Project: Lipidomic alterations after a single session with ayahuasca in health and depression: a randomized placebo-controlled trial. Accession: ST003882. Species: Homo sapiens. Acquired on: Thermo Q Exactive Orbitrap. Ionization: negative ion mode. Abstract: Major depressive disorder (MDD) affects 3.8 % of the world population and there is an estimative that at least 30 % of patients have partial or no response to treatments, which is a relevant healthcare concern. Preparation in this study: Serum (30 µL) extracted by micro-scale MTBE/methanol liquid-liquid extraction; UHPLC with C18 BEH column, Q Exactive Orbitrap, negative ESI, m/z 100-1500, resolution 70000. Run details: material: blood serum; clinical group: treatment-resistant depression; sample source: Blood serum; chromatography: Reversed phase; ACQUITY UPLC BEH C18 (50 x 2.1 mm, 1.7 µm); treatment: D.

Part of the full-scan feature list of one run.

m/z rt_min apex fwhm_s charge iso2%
131.071 12.64 2.2e5 16 - -
425.158 12.64 1.6e5 7 - -
253.108 12.66 2.6e5 7 - -
315.254 12.66 2.2e5 23 - -
382.341 12.66 1.7e5 12 - -
211.134 12.67 4.1e5 111 - -
198.114 12.67 3.1e5 106 - -
340.294 12.67 2.7e5 81 - -
536.271 12.67 2.3e5 8 - -
363.122 12.67 2.1e5 9 - -
443.228 12.67 1.9e5 17 - -
353.216 12.67 1.9e5 16 - -
469.158 12.67 1.9e5 31 - -
411.162 12.67 1.7e5 6 - -
494.224 12.68 3.1e5 37 - -
165.067 12.68 1.8e5 28 - -
297.207 12.68 1.7e5 8 - -
425.276 12.68 1.7e5 10 - -
269.103 12.68 1.7e5 9 - -
531.282 12.68 1.6e5 11 - -
396.146 12.69 3.2e5 64 - -
284.991 12.69 1.8e5 15 - -
129.031 12.69 1.6e5 7 - -
422.205 12.70 2.1e5 22 - -
101.061 12.70 2.1e5 8 - -
153.023 12.70 2.1e5 18 - -
125.061 12.70 2.1e5 25 - -
247.119 12.72 1.9e5 9 - -
282.252 12.72 1.8e5 11 - -
150.002 12.72 1.6e5 10 - -
128.035 12.72 1.3e5 4 - -
450.198 12.73 2.9e5 38 - -
670.574 12.73 2.3e5 21 - -
186.031 12.73 2.1e5 16 - -
419.265 12.73 1.9e5 10 - -
380.157 12.73 1.8e5 25 - -
261.171 12.73 1.8e5 6 - -
127.076 12.74 3.8e5 94 - -
353.173 12.74 2.5e5 46 - -
437.195 12.74 1.9e5 3 - -
487.291 12.74 1.3e5 5 - -
519.149 12.75 2.4e5 31 - -
383.317 12.75 2.2e5 20 - -
280.979 12.75 2.1e5 12 - -
489.191 12.75 2.0e5 12 - -
452.214 12.75 2.0e5 23 - -
358.962 12.75 1.8e5 7 - -
509.352 12.75 1.8e5 14 - -
320.110 12.75 1.7e5 8 - -
621.001 12.75 1.6e5 6 - -
418.215 12.75 1.5e5 6 - -
436.183 12.76 2.4e5 21 - -
351.158 12.76 2.3e5 34 - -
385.223 12.76 2.2e5 8 - -
459.970 12.76 1.6e5 5 - -
283.228 12.76 1.6e5 4 - -
141.054 12.76 1.3e5 8 - -
441.018 12.79 3.3e5 62 - -
492.246 12.79 2.4e5 20 - -
141.023 12.79 1.9e5 12 - -
207.066 12.79 1.7e5 8 - -
180.067 12.79 1.3e5 7 - -
395.184 12.80 3.1e5 51 - -
317.124 12.80 1.7e5 8 - -
313.275 12.80 1.6e5 11 - -
423.179 12.81 3.6e5 70 - -
438.198 12.81 2.2e5 22 - -
255.160 12.81 1.9e5 13 - -
433.244 12.81 1.8e5 4 - -
297.135 12.81 1.7e5 9 - -
339.122 12.81 1.5e5 7 - -
411.179 12.83 2.9e5 108 - -
214.109 12.83 2.1e5 4 - -
167.071 12.83 2.0e5 9 - -
253.144 12.83 1.8e5 14 - -
353.306 12.83 1.5e5 7 - -
337.142 12.84 3.2e5 65 - -
367.153 12.84 2.9e5 106 - -
321.111 12.84 2.5e5 53 - -
197.082 12.84 2.4e5 10 - -
508.240 12.84 2.0e5 8 - -
291.145 12.84 2.0e5 9 - -
149.061 12.84 1.7e5 7 - -
214.189 12.84 1.6e5 7 - -
206.155 12.84 1.5e5 8 - -
137.061 12.84 1.4e5 8 - -
293.080 12.85 2.2e5 33 - -
431.266 12.85 1.6e5 7 - -
215.010 12.86 2.3e5 14 - -
131.071 12.86 1.9e5 14 - -
395.148 12.86 1.8e5 17 - -
395.166 12.86 1.8e5 17 - -
182.950 12.87 2.3e5 28 - -
245.176 12.87 1.7e5 9 - -
267.124 12.87 1.7e5 9 - -
387.239 12.87 1.6e5 9 - -
108.997 12.89 3.5e5 67 - -
371.280 12.89 2.0e5 7 - -
341.137 12.90 3.7e5 57 - -
343.037 12.90 2.9e5 27 - -
230.915 12.90 2.9e5 15 - -
536.271 12.90 2.6e5 15 - -
436.182 12.90 2.4e5 17 - -
465.226 12.90 2.2e5 15 - -
323.091 12.90 2.2e5 15 - -
643.555 12.90 2.0e5 20 - -
277.129 12.90 2.0e5 3 - -
552.266 12.90 1.9e5 25 - -
328.168 12.90 1.8e5 9 - -
264.161 12.90 1.7e5 15 - -
413.195 12.90 1.6e5 9 - -
517.302 12.90 1.5e5 7 - -
260.946 12.91 3.9e5 14 - -
410.163 12.91 3.3e5 40 - -
253.085 12.91 2.3e5 18 - -
355.153 12.91 2.2e5 30 - -
381.132 12.91 2.1e5 28 - -
495.442 12.91 1.4e5 7 - -
295.095 12.92 3.6e5 65 - -
369.128 12.92 3.0e5 91 - -
179.956 12.92 2.4e5 21 - -
459.327 12.92 2.2e5 6 - -
139.076 12.92 2.1e5 16 - -
283.228 12.92 2.0e5 9 - -
335.236 12.92 2.0e5 20 - -
411.216 12.92 1.9e5 7 - -
411.163 12.92 1.8e5 5 - -
257.239 12.92 1.7e5 5 - -
455.206 12.92 1.6e5 8 - -
367.116 12.94 2.1e5 7 - -
434.203 12.94 2.0e5 5 - -
397.332 12.94 1.9e5 7 - -
253.108 12.94 1.8e5 12 - -
247.119 12.94 1.8e5 15 - -
427.174 12.94 1.6e5 9 - -
467.206 12.95 2.8e5 72 - -
323.127 12.95 2.7e5 46 - -
126.093 12.95 2.3e5 11 - -
334.970 12.95 2.0e5 18 - -
327.218 12.95 1.9e5 10 - -
343.140 12.95 1.7e5 6 - -
297.207 12.95 1.6e5 8 - -
473.280 12.96 2.9e5 15 - -
449.195 12.96 2.1e5 7 - -
293.116 12.96 1.8e5 7 - -
399.275 12.96 1.6e5 4 - -
383.144 12.97 3.2e5 36 - -
435.215 12.97 2.3e5 12 - -
291.101 12.97 1.8e5 8 - -
211.098 12.97 1.6e5 9 - -
243.197 12.97 1.6e5 7 - -
349.142 12.98 3.9e5 19 - -
335.127 12.98 3.5e5 28 - -
437.195 12.98 3.0e5 22 - -
279.100 12.98 2.5e5 67 - -
424.180 12.98 2.3e5 33 - -
383.317 12.98 1.6e5 7 - -
309.111 13.00 3.7e5 65 - -
159.103 13.00 2.5e5 9 - -
407.148 13.00 2.4e5 28 - -
361.989 13.00 1.9e5 21 - -
406.172 13.00 1.7e5 7 - -
295.132 13.00 1.6e5 12 - -
415.174 13.00 1.6e5 9 - -
363.122 13.00 1.6e5 7 - -
439.211 13.01 2.3e5 17 - -
469.221 13.01 2.1e5 14 - -
197.082 13.01 1.9e5 11 - -
320.110 13.01 1.7e5 12 - -
225.995 13.01 1.3e5 6 - -
381.169 13.02 3.6e5 20 - -
197.930 13.02 3.5e5 24 - -
451.211 13.02 3.3e5 103 - -
173.886 13.02 3.1e5 20 - -
325.142 13.02 2.9e5 54 - -
259.082 13.02 2.6e5 35 - -
339.158 13.02 2.5e5 76 - -
155.911 13.02 2.3e5 14 - -
125.097 13.02 2.2e5 15 - -
154.934 13.02 1.9e5 4 - -
311.259 13.02 1.6e5 9 - -
409.200 13.02 1.6e5 12 - -
140.913 13.02 1.4e5 6 - -
281.037 13.02 1.4e5 9 - -
511.330 13.03 2.8e5 40 - -
200.905 13.03 2.7e5 16 - -
377.173 13.03 2.0e5 15 - -
356.172 13.03 2.0e5 7 - -
325.201 13.03 1.9e5 14 - -
357.228 13.03 1.8e5 11 - -
434.203 13.03 1.8e5 4 - -
496.240 13.03 1.7e5 10 - -
357.132 13.03 1.6e5 7 - -
319.140 13.03 1.5e5 6 - -
204.994 13.05 4.1e5 23 - -
351.122 13.05 3.6e5 37 - -
206.975 13.05 3.1e5 17 - -
241.071 13.05 2.9e5 72 - -
286.969 13.05 2.4e5 25 - -
397.200 13.05 2.3e5 46 - -
